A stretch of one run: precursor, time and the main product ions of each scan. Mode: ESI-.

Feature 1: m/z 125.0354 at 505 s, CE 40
(59.014,66) (79.957,1000) (80.957,290) (80.961,47) (81.953,312) (81.961,44) (125.035,124)

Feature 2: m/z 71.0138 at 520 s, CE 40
(71.014,1000)

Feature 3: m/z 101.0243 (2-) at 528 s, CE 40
(55.019,188) (57.034,74) (58.006,27) (59.014,485) (60.017,41) (71.014,190) (72.993,39) (73.029,1000) (83.014,61) (86.081,22) (86.154,21) (101.024,695) (121.264,22) (143.147,20)

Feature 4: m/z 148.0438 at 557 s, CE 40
(59.014,390) (93.986,367) (100.040,846) (148.044,1000)

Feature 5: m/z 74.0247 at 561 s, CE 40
(57.740,11) (74.025,1000)

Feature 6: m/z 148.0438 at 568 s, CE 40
(59.014,962) (60.044,327) (72.988,366) (88.040,470) (100.040,505) (148.044,1000)

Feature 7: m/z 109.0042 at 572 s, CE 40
(56.364,676) (59.214,577) (66.707,518) (67.019,1000) (85.260,587) (89.693,594)

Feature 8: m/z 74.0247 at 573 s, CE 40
(52.945,9) (54.859,13) (61.627,11) (67.603,12) (74.025,1000)

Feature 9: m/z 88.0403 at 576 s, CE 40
(55.996,8) (88.040,1000)

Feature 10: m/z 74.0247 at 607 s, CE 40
(74.025,1000)

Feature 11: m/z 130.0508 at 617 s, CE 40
(88.040,1000)

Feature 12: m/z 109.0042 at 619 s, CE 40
(55.925,848) (67.629,1000)

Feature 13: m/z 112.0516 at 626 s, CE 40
(68.996,10) (112.051,1000)

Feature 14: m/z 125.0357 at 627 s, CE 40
(59.014,262) (62.947,207) (98.007,687) (125.035,1000)

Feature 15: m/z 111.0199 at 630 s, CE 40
(61.304,12) (65.472,13) (66.314,13) (100.218,12) (111.020,1000)

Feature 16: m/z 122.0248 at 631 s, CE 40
(53.728,168) (83.665,203) (86.465,230) (122.025,1000)

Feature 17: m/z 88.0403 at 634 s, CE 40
(54.637,13) (88.040,1000)

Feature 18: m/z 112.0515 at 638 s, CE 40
(68.996,20) (112.052,1000)

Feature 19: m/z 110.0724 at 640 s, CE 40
(65.998,541) (66.035,867) (78.959,1000) (110.072,410)

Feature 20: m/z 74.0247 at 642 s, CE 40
(68.758,13) (74.025,1000)

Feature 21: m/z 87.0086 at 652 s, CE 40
(77.987,151) (87.009,1000)

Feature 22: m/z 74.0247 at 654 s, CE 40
(74.025,1000)

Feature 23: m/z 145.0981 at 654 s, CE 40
(102.056,1000) (128.035,527) (145.098,31)

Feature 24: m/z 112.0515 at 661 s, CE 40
(68.996,24) (112.051,1000)

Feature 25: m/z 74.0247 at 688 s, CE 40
(55.451,12) (68.062,14) (74.025,1000)

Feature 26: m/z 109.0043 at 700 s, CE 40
(53.466,162) (58.066,189) (62.911,204) (67.437,194) (69.860,190) (72.674,175) (78.959,1000)

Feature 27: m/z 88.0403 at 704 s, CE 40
(59.357,10) (60.751,12) (71.475,12) (75.853,12) (82.708,11) (88.040,1000)

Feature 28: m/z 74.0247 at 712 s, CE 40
(73.216,11) (74.025,1000)

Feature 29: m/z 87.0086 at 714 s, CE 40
(53.372,100) (80.735,143) (82.483,128) (87.009,1000)

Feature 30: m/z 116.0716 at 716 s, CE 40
(102.238,14) (116.072,1000)

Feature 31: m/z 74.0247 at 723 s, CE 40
(60.949,14) (74.025,1000)

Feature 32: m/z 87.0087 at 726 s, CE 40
(64.598,147) (67.624,128) (71.460,140) (76.868,162) (87.009,1000)

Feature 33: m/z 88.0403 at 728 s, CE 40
(53.596,15) (54.457,13) (55.370,13) (60.209,16) (86.418,15) (88.040,1000)

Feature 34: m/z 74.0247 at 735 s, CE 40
(50.024,13) (52.495,14) (58.080,14) (62.696,13) (70.209,14) (74.025,1000)

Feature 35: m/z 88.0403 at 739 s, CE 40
(51.686,16) (60.148,11) (65.678,14) (83.738,14) (88.040,1000)

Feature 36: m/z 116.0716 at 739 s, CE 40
(100.079,15) (116.072,1000)

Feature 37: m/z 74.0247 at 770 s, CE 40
(50.106,12) (74.025,1000)

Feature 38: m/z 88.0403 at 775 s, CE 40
(57.233,12) (76.184,12) (77.239,17) (79.871,11) (88.040,1000)

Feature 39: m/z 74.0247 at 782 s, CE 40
(61.960,15) (65.315,12) (68.313,12) (74.025,1000)

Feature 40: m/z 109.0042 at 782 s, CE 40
(67.019,1000) (85.264,752) (90.242,746) (105.381,813)

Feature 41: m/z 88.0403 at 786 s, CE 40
(53.331,11) (83.565,15) (88.040,1000)

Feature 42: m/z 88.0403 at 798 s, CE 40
(88.040,1000)

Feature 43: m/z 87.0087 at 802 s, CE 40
(75.882,153) (87.009,1000)

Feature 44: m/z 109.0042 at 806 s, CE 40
(50.664,306) (57.141,318) (60.364,370) (62.025,333) (66.108,324) (67.019,1000) (82.099,340) (84.815,317) (89.625,346) (99.536,417)

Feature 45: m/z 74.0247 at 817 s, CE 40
(72.492,17) (74.025,1000)

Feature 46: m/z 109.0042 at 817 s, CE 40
(50.216,319) (58.636,323) (67.019,1000) (68.644,435) (79.957,547)

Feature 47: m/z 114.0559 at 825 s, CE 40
(60.914,9) (114.056,1000)

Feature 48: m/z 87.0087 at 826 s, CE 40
(51.904,76) (54.424,87) (58.547,110) (82.327,102) (82.526,106) (87.009,1000)

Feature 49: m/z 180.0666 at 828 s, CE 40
(59.014,1000) (60.017,130) (71.014,27) (72.009,219) (74.025,26) (78.959,80) (80.965,23) (85.029,27) (89.024,47) (93.034,155) (96.969,169) (101.024,47) (119.050,402) (162.049,29) (163.040,601) (180.067,455)

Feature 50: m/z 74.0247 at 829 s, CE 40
(69.261,12) (74.025,1000)

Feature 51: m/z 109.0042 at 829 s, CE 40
(54.740,340) (58.147,356) (67.019,1000) (67.988,325)

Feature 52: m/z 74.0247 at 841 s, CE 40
(54.991,12) (74.025,1000)

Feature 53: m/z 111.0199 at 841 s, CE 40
(67.019,29) (111.020,1000)

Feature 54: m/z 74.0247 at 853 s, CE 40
(59.170,11) (74.025,1000)

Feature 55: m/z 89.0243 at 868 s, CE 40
(71.014,23) (89.024,1000)

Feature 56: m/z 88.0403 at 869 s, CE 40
(57.426,11) (61.394,14) (63.355,13) (66.951,13) (88.040,1000)

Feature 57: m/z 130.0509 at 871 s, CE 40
(130.087,1000)

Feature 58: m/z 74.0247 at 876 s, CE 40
(52.881,12) (54.722,12) (56.013,12) (74.025,1000)

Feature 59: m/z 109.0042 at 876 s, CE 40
(55.019,741) (67.019,1000) (67.572,744) (73.887,670)

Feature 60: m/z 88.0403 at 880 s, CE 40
(51.935,9) (73.498,12) (77.094,12) (88.040,1000)

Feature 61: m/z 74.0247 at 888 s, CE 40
(50.355,10) (56.886,13) (68.985,13) (70.118,12) (70.260,12) (70.351,11) (70.695,12) (71.610,12) (74.025,1000)

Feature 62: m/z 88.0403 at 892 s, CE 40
(54.914,11) (60.416,11) (62.895,11) (66.599,13) (78.817,13) (88.040,1000)

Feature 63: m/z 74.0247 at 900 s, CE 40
(58.929,12) (60.165,11) (62.996,12) (74.025,1000)

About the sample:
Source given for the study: Homo sapiens
MS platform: Thermo Q Exactive Plus Orbitrap
Run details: material: Brain; chromatography: HILIC; Water''s Xbridge amide (100 x 3mm, 3.5 um)
Data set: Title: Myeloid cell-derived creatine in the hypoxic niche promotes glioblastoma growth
